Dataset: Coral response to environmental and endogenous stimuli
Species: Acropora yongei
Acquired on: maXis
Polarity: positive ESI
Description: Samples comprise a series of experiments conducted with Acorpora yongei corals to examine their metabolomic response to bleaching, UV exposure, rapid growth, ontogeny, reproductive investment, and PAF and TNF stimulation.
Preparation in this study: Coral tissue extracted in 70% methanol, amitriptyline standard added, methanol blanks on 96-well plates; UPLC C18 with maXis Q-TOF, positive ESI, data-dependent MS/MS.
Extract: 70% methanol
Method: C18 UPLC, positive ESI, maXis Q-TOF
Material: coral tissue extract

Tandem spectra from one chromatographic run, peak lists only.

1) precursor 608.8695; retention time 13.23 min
strong (>30%): 200.952 226.949
medium (5-30%): 158.966 201.954 270.972 288.919 294.957 336.924 450.894 474.848

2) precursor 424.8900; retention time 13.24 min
strong (>30%): 152.949 220.934 221.934 288.922
medium (5-30%): 90.974 203.913 220.989 222.942 244.916 358.104

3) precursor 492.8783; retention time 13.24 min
strong (>30%): 220.934 288.920
medium (5-30%): 152.953 158.963 221.934 269.884 282.908 334.917 434.236 491.293

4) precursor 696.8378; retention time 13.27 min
strong (>30%): 288.920 424.897
medium (5-30%): 158.966 216.928 226.950 400.888 424.846 534.861 564.818 624.745

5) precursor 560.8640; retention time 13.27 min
strong (>30%): 220.935 288.920
medium (5-30%): 158.967 200.951 222.937 310.879 374.162 377.186 418.881 541.621

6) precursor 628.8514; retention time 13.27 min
strong (>30%): 226.953 288.922
medium (5-30%): 158.961 220.932 228.956 242.927 289.014 354.899 356.910 516.818

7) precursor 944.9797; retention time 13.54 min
strong (>30%): 522.830 583.780 589.255 721.777 740.709 784.689 865.888 924.332 927.535 944.987
